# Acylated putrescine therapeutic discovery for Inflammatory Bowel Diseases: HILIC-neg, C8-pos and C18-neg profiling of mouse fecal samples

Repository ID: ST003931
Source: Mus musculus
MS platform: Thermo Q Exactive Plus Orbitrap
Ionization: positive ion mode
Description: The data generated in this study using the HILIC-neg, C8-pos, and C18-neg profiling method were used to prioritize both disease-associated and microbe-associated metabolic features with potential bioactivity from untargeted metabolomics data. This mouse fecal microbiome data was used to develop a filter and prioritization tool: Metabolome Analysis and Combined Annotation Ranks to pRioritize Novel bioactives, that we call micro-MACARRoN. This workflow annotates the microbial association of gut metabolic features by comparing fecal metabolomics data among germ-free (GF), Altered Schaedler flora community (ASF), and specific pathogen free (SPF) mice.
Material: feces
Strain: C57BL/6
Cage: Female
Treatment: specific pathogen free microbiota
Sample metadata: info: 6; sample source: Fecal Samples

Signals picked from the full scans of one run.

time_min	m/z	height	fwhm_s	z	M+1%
11.40	891.684	1.5e6	4	1	63
11.40	409.383	1.1e6	5	1	33
11.40	713.621	5.1e5	5	1	57
11.42	787.579	3.2e5	3	1	57
11.42	780.666	6.9e5	3	1	59
11.43	782.724	6.8e5	5	1	58
11.44	825.695	3.2e5	3	1	58
11.44	821.743	4.4e5	4	1	32
11.45	820.739	9.2e5	3	-	-
11.45	784.733	8.7e5	5	1	58
11.45	863.711	3.5e5	3	1	53
11.46	227.184	3.6e5	307	-	-
11.47	858.755	1.0e6	4	1	67
11.49	879.744	6.1e5	3	1	62
11.49	938.795	4.5e5	5	1	53
11.49	963.696	3.2e5	3	1	77
11.50	913.795	5.1e5	4	-	-
11.53	316.321	1.2e6	316	-	-
11.54	851.711	1.5e6	4	1	59
11.54	664.604	1.1e6	4	1	50
11.54	884.772	8.3e5	3	1	69
11.54	696.666	7.2e5	3	1	55
11.54	369.352	6.3e5	4	-	-
11.54	860.770	4.5e5	4	1	61
11.55	889.727	4.1e5	3	1	62
11.56	669.559	5.2e5	3	1	55
11.58	801.695	4.8e5	3	1	55
11.59	796.740	1.4e6	4	1	55
11.61	888.792	1.5e6	5	-	-
11.61	834.755	4.2e5	4	1	64
11.61	895.700	4.8e5	6	1	31
11.61	855.747	4.0e5	3	1	56
11.62	889.796	4.0e5	4	1	28
11.62	327.008	3.2e5	284	-	-
11.62	939.696	3.3e5	3	-	-
11.63	863.692	1.5e6	4	1	65
11.64	894.735	7.8e5	4	1	86
11.64	329.005	3.2e5	258	-	-
11.64	842.703	1.6e6	4	1	62
11.65	713.621	5.5e5	4	1	62
11.65	431.352	3.9e5	5	-	-
11.65	847.658	1.4e6	4	1	63
11.65	825.676	1.1e6	4	1	62
11.65	690.619	7.2e5	5	1	49
11.66	381.352	5.8e5	5	1	32
11.66	683.574	5.1e5	3	1	58
11.66	678.619	1.3e6	7	1	55
11.66	980.278	1.0e6	4	1	95
11.66	658.650	4.0e5	4	1	56
11.67	704.634	6.8e5	4	1	51
11.68	822.755	8.1e5	4	1	66
11.69	860.771	6.6e5	4	1	65
11.71	881.760	4.3e5	2	1	69
11.72	383.367	3.6e5	4	-	-
11.74	810.755	9.3e5	5	1	61
11.76	869.700	8.8e5	4	1	55
11.76	634.650	5.3e5	4	1	42
11.76	228.933	3.3e5	211	-	-
11.78	886.787	1.3e6	4	1	64
11.78	924.802	1.1e6	5	1	62
11.78	682.649	3.6e5	6	1	62
11.78	891.742	4.4e5	4	1	68
11.79	929.757	4.3e5	3	-	-
11.80	687.548	3.7e5	3	1	53
11.80	680.634	1.2e6	4	1	57
11.85	895.715	1.8e6	5	1	63
11.86	883.736	3.2e5	4	1	42
11.89	675.608	4.9e5	4	1	56
11.89	718.650	4.3e5	4	-	-
11.90	713.564	4.2e5	3	1	53
11.90	397.384	9.6e5	3	1	29
11.90	829.726	8.0e5	3	1	60
11.90	710.681	6.2e5	3	1	51
11.91	289.293	7.9e5	277	1	10
11.91	826.777	4.8e5	5	-	-
11.92	862.786	6.8e5	3	1	60
11.94	921.731	1.9e6	5	1	64
11.94	720.666	9.4e5	5	1	57
11.98	864.802	6.8e5	4	1	67
11.98	687.598	5.8e5	6	-	-
12.00	642.620	4.1e5	4	-	-
12.00	701.564	4.1e5	5	1	63
12.01	931.773	1.5e6	4	1	64
12.01	889.806	5.7e5	4	-	-
12.01	647.575	5.3e5	4	1	51
12.01	940.834	3.5e5	4	1	67
12.02	852.795	1.7e6	6	1	41
12.03	857.750	6.1e5	5	1	46
12.05	838.787	5.0e5	6	-	-
12.05	817.708	3.5e5	3	1	57
12.07	890.818	1.9e6	4	1	63
12.08	897.732	1.1e6	5	-	-
12.09	898.735	6.3e5	5	1	41
12.10	673.590	1.6e6	4	1	51
12.14	258.206	8.1e5	355	-	-
12.14	734.681	7.8e5	4	1	59
12.14	875.668	3.9e5	4	1	66
12.16	768.723	3.8e5	9	-	-
12.16	677.624	3.2e5	6	-	-
12.16	870.713	7.8e5	4	1	70
